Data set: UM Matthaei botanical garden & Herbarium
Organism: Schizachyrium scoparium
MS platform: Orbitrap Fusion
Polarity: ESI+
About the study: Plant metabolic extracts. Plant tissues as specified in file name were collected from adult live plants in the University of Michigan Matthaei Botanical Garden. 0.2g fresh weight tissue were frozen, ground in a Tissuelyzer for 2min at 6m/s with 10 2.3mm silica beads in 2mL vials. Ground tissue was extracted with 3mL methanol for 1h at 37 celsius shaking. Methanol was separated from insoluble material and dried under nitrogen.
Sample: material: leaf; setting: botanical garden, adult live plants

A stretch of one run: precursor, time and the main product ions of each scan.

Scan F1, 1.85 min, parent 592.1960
250.0797:999 365.1057:779 134.0326:467 203.0522:41 187.9543:31 375.4342:25 454.8348:24 278.9212:24 160.9833:21 269.2653:20 297.0622:20 66.9420:19

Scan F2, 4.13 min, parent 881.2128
271.0599:999 599.1177:196 623.1179:177 569.1083:174 683.1381:61 701.1477:57 665.1306:53 433.1120:51 473.0862:49 647.1182:34 761.1699:30 653.1309:29 785.1736:27 557.1077:27 431.0969:27 353.0670:26 539.0993:22 329.0652:22 413.0869:22 395.0771:21 845.1870:18 581.1086:17 614.6321:16 299.0561:15 497.0939:15 780.7214:14 218.2792:14 474.0981:12 554.7802:12 143.1386:11 95.8553:11

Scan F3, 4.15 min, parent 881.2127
271.0600:999 599.1184:273 623.1182:204 569.1080:178 433.1153:113 683.1381:82 665.1277:63 539.0963:52 701.1453:47 473.0857:46 431.0963:41 761.1675:38 785.1638:37 299.0556:35 647.1231:32 353.0643:25 395.0776:24 581.1107:22 531.0890:20 383.0768:20 557.1057:20 653.1218:19 329.0649:19 635.1145:18 504.3575:17 663.9662:17 688.1317:15 345.7750:15 143.8440:15 340.0960:14 320.3437:14 77.0252:14 140.1825:13 78.9496:13

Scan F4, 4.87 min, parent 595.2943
413.0863:999 431.0970:993 395.0759:426 449.1076:375 299.0548:207 367.0810:121 85.0289:100 369.0600:68 329.0652:66 287.0546:53 385.0914:48 353.0654:48 129.0546:42 327.0500:39 271.1898:33 311.0547:30 325.0702:21 323.0546:20 339.0861:19 351.0482:19 179.1431:17 313.0705:15 339.0490:12 377.0670:12 577.1516:10 415.2324:10

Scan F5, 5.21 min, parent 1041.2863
829.1970:999 991.2521:983 693.1459:674 703.1661:593 557.1292:514 273.0756:434 247.0601:383 677.1494:292 541.1126:288 583.1447:283 395.0764:251 469.0927:234 667.1460:228 531.0927:214 515.0942:194 575.1401:126 421.0930:112 569.1287:105 855.1974:89 695.1577:84 407.0776:63 313.0721:60 413.0831:60 513.0848:55 649.1352:53 323.0545:52 349.0695:48 572.4634:44 351.0514:42 413.0266:40 120.0131:39 286.3311:38 115.0527:35 103.1348:32

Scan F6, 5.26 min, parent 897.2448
413.0869:999 273.0756:717 247.0601:458 431.0992:266 533.1070:256 685.1519:198 549.1006:196 395.0776:191 439.1031:189 299.0556:184 531.0917:166 515.0989:104 445.0926:91 567.1135:91 147.0442:85 457.1137:75 371.0771:74 419.0782:71 559.1236:66 703.1724:65 551.1172:65 325.0721:59 541.1105:55 311.0564:55 367.0797:53 421.0933:49 487.0963:49 255.0662:46 503.0980:43 426.9208:38 149.1005:36 576.0500:35 528.7531:34 276.1956:34 234.9416:31 64.9325:28

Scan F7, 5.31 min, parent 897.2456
273.0756:999 413.0871:762 247.0604:600 533.1065:279 327.0498:253 445.1017:233 395.0765:187 549.1045:180 439.1012:178 531.0952:173 599.1208:167 685.1519:133 427.1019:117 447.0739:113 299.0545:113 419.0748:108 431.0971:106 353.0642:103 367.0800:94 329.0653:87 515.0992:83 761.1717:82 311.0544:81 463.0639:81 435.0710:78 551.1171:72 639.1414:72 747.5036:66 664.2753:65 502.5993:64 369.0661:64 568.5571:60 325.0162:59 267.9583:57 309.8910:57 261.1393:56

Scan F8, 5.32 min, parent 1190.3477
190.0498:999 208.0605:922 352.1020:922 162.0548:671 334.0933:236 632.1960:209 335.1121:157 335.0721:144 470.1458:141 127.0387:127 746.3487:105 1095.5818:88 670.5227:85 316.0815:82 520.5786:67 82.9297:62 101.9752:61 93.0288:60

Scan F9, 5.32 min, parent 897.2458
273.0759:999 413.0871:827 247.0603:554 533.1053:279 445.1047:239 327.0485:219 549.1014:186 395.0749:185 531.0898:183 515.0985:167 299.0552:166 685.1525:166 599.1177:149 439.1031:133 431.0975:128 367.0804:124 419.0757:123 147.0441:108 447.0698:107 353.0665:99 449.0882:97 329.0648:91 345.0602:91 311.0556:85 457.1156:85 761.1666:81 473.0888:76 427.1045:74 435.0720:74 273.0484:72 421.0919:71 581.1275:64 465.0843:63 463.0650:61 357.0594:55 567.1150:51

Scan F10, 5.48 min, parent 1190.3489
352.1024:999 190.0498:980 208.0605:811 162.0550:601 334.0923:236 127.0390:78 632.1967:75 263.0919:65 761.7106:60 747.7759:59 483.7309:49 316.0842:46

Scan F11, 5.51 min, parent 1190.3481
190.0498:999 208.0604:860 162.0549:777 352.1023:675 334.0918:307 316.0810:169 632.1961:132 127.0388:94 559.1511:65 263.0898:60 270.0770:52 470.1452:51 91.0551:42 295.0747:40 803.8792:38 109.0286:37 97.0292:36 435.7402:36 270.8605:34 331.9455:33 293.0707:31 137.1289:30

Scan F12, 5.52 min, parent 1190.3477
352.1024:999 190.0497:979 208.0604:882 162.0549:758 334.0922:335 632.1958:146 316.0807:91 263.0916:89 109.0285:56 127.0396:48 470.1437:46 559.1559:44 494.1533:40 242.0827:37 432.1648:33

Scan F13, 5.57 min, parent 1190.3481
352.1026:999 190.0499:904 208.0604:848 162.0550:684 334.0911:207 632.1970:198 263.0910:86 470.1425:81 127.0388:65 91.0549:56 109.0292:44 316.0811:37 935.4576:32 467.2797:30 606.1753:29 300.0719:28 262.1385:25

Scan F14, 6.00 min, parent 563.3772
177.0882:999 207.0990:935 253.1404:684 223.1301:457 283.1514:274 329.1932:173 193.1197:147 335.2209:89 335.2628:87 299.1827:80 369.2258:52 82.9435:45 343.7673:42 213.9423:41 459.3523:38 335.1779:36

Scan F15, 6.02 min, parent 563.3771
207.0989:999 177.0883:992 253.1408:694 223.1302:521 283.1520:266 329.1928:226 335.1805:85 335.2212:85 193.1201:76 299.1844:46 369.2233:45 82.9374:45 553.3495:43 553.4429:40 481.1762:38 56.9252:26 59.0501:24 54.0178:24

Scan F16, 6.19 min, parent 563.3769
207.0990:999 177.0884:879 253.1406:742 223.1301:567 283.1505:207 329.1931:191 193.1193:130 335.2394:45 299.1829:40 59.0497:39 131.1070:39 369.2249:36 223.1084:30 301.1615:29 335.2882:28 251.1268:24 335.2043:23 437.1432:19 353.0376:19 293.1709:18 122.1459:18 265.1393:16 97.0542:15 129.9305:15 55.9487:13

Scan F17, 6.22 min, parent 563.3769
207.0989:999 177.0884:995 253.1407:681 223.1302:508 283.1514:270 329.1932:193 193.1203:101 369.2241:58 131.1069:41 335.2322:39 299.1822:33 335.2691:32 301.1615:31 251.1251:28 335.3419:24 559.0020:21 59.0500:18 92.9081:17 56.9884:13

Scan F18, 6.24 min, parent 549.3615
207.0988:999 177.0883:903 253.1409:795 223.1300:434 163.0727:432 239.1246:250 335.2307:139 179.1045:129 315.1781:114 335.2695:112 283.1499:108 193.1193:96 209.1142:88 269.1353:88 467.0739:77 82.9423:67 369.2233:67 307.1280:59 406.8556:57 177.1431:54 335.3623:52 75.9071:48

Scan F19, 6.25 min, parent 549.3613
177.0883:999 207.0992:888 253.1404:764 223.1303:393 163.0728:236 239.1255:234 335.2384:184 283.1516:144 269.1371:120 179.1040:120 335.2012:116 209.1146:106 315.1782:102 193.1202:83 59.0501:72 251.1301:69 224.8167:53 82.9436:50 126.8562:45 109.9978:44 114.9805:43

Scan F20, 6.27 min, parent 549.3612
177.0884:999 207.0990:877 253.1410:778 223.1299:470 163.0730:358 239.1254:287 269.1362:174 335.2352:170 283.1517:118 335.1963:111 315.1770:111 179.1044:105 209.1141:77 193.1204:68 413.3811:62 335.3025:57 368.1802:54 282.0966:53 90.9871:43 50.0764:42

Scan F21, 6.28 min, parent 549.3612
177.0883:999 207.0990:997 253.1402:834 223.1305:571 163.0727:380 239.1255:235 335.2243:167 269.1352:122 283.1518:121 335.1844:104 209.1141:90 193.1189:90 315.1759:85 179.1031:69 151.1304:49 93.0937:47 120.0795:46

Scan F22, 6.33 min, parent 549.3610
207.0987:999 177.0883:871 253.1402:833 223.1297:484 163.0724:340 239.1251:238 269.1363:204 335.1913:156 193.1207:107 179.1037:101 283.1514:95 209.1148:94 315.1778:91 184.0731:87 369.2242:81 335.2555:66 82.9448:62 532.2670:60 133.8736:57 542.0181:57 542.6061:53 61.9242:39

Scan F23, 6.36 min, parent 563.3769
177.0883:999 207.0988:996 253.1405:749 223.1301:524 283.1512:240 329.1934:167 193.1196:112 369.2251:65 299.1824:51 131.1068:49 335.2259:49 335.1829:33 59.0498:24 301.1617:17 82.9352:16 161.1027:16 251.1251:16 213.7537:15 82.9404:15 157.9438:13 126.1706:13

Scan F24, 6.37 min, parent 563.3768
177.0883:999 207.0989:956 253.1406:707 223.1301:528 283.1518:262 329.1934:144 193.1196:118 369.2233:90 335.2027:56 299.1834:52 131.1066:29 59.0499:23 413.2520:15 449.8976:13 145.9207:13 208.0495:13 251.1240:12

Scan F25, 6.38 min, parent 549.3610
177.0883:999 207.0989:877 253.1401:751 223.1303:431 163.0726:346 239.1256:202 269.1350:171 335.1861:141 193.1194:135 283.1522:105 335.2266:88 315.1779:84 369.2238:79 131.1075:70 413.2096:65 179.1046:60 209.1140:57 190.2194:54 203.9328:49 223.9781:48 87.8663:42 51.9189:37

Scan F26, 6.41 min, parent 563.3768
207.0989:999 177.0883:983 253.1405:755 223.1302:509 283.1515:258 329.1928:161 193.1200:101 369.2239:66 299.1828:66 335.1828:45 335.2267:36 131.1070:34 301.1622:30 59.0500:20 251.1239:19 460.0411:15 435.9311:15 304.0215:15 269.1696:14 69.8819:11

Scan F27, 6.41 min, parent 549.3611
177.0883:999 207.0990:994 253.1409:637 223.1303:444 163.0729:275 239.1249:205 335.2238:160 269.1352:155 283.1508:142 335.1836:129 209.1143:117 315.1778:93 369.2242:93 193.1195:92 179.1038:87 337.2884:56 335.3003:56 160.1296:54 268.3050:53 50.9184:40

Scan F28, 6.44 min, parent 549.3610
177.0882:999 207.0989:849 253.1405:679 223.1304:500 163.0724:361 283.1512:207 239.1255:206 335.1860:174 269.1367:131 179.1039:122 209.1144:92 193.1189:83 315.1776:73 335.2494:58 102.9521:46 76.9567:45 69.0525:37

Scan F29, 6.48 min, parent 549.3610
207.0992:999 177.0883:998 253.1400:618 223.1297:430 163.0728:358 335.1813:216 239.1255:210 179.1043:149 209.1143:139 283.1511:136 269.1364:123 335.2215:96 193.1191:93 315.1774:78 544.6206:73 369.2239:71 385.8428:68 408.1976:67 382.8081:58 75.9904:57 131.1067:56 77.9070:49 59.0502:45

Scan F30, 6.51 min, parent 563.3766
207.0989:999 177.0884:909 253.1407:587 223.1301:519 283.1514:217 193.1200:118 329.1927:117 369.2262:66 335.1761:59 131.1067:34 299.1821:33 59.0500:27 335.2459:23 251.1252:22 155.0019:19 64.9486:18 233.1141:18 149.0133:16 51.0302:13

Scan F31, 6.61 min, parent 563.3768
177.0885:999 207.0989:957 253.1402:721 223.1302:496 283.1516:238 335.2086:134 193.1198:125 329.1932:121 131.1064:70 369.2248:52 426.6853:42 75.0447:40 141.9059:40 184.0663:38 59.0500:36 151.1056:34 164.0584:34

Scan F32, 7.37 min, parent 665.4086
177.0884:999 207.0991:813 253.1408:652 223.1311:388 335.2507:178 89.0239:166 335.2145:123 193.1205:111 329.1938:110 283.1513:99 335.2888:93 266.2271:91 324.9306:88 98.1136:74 271.9988:74 180.8568:67

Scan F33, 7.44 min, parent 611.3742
611.3738:999 493.2741:311 347.1806:188 433.2523:182 579.3443:72 465.2782:56 356.0670:22 579.2683:19 363.1745:19 349.1983:17 343.7768:16 299.0592:15 180.0295:15 91.0227:14 63.8843:13

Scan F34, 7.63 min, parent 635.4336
177.0883:999 223.1301:835 207.0989:433 253.1406:378 193.1197:334 179.1039:311 163.0726:226 239.1250:175 209.1147:77 131.1066:55 255.1568:53 59.0499:49 285.1664:45 269.1354:39 325.1992:36 251.1259:35 369.2232:32 269.1683:28 339.2120:27 293.1708:23 355.2071:23 267.1558:22 297.1671:22 307.1873:15 357.2233:12 309.2035:12 341.2306:11 225.1441:11 419.2614:11

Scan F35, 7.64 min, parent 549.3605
207.0989:999 177.0883:980 253.1406:815 223.1301:523 163.0726:336 239.1250:249 269.1357:159 283.1514:126 315.1771:125 179.1039:115 209.1145:109 193.1198:104 369.2237:56 131.1067:51 255.1564:37 251.1244:36 285.1667:24 325.1983:22 299.1833:21 59.0499:21 297.1671:18 293.1715:18 355.2085:16 337.1978:15 339.2137:14 387.2350:12 135.0807:11

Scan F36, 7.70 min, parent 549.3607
177.0884:999 207.0989:942 253.1407:679 223.1301:518 163.0726:405 239.1248:355 269.1358:176 179.1040:139 209.1145:128 193.1195:107 315.1779:96 283.1507:84 369.2252:56 131.1069:47 325.1982:42 251.1248:37 285.1670:26 339.2140:24 80.0255:22 327.1779:20 200.0600:20 355.2105:19 65.9785:19 311.2876:18 57.0705:17 87.1126:17 199.1370:17

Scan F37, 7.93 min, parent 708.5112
551.3280:999 607.3909:970 495.2655:960 663.4529:656 439.2026:139 184.0734:50 82.9305:38 546.2516:35 386.3017:30 57.0704:29 592.2949:28 425.4039:27 112.1350:26 372.7882:25 262.7348:21 62.0580:20

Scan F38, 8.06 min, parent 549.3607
177.0883:999 207.0990:937 253.1407:684 223.1302:497 163.0727:345 239.1251:267 283.1513:140 209.1145:130 269.1355:120 193.1197:110 179.1039:109 315.1773:66 131.1067:50 325.1980:45 369.2254:43 59.0499:40 255.1565:40 251.1250:35 285.1669:31 355.2073:26 297.1667:22 293.1715:21 301.1618:19 337.1982:16 299.1804:12

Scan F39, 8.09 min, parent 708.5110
551.3284:999 495.2654:923 607.3912:871 663.4526:590 439.2024:130 184.0741:23 57.0706:22 158.0930:21 383.1428:20 87.0559:19 653.1427:19 704.5003:18 234.8434:17 137.9285:17 519.7788:17 574.5975:16

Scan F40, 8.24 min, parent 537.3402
282.2790:999 537.3356:874 299.3053:536 281.2950:489 300.0608:92 299.0600:85 281.2675:38 167.0548:38 519.4153:34 518.7900:29 501.3312:26 287.2206:25 426.7723:24 70.9967:22 63.0426:21 53.9777:20 91.9990:20 72.9815:19
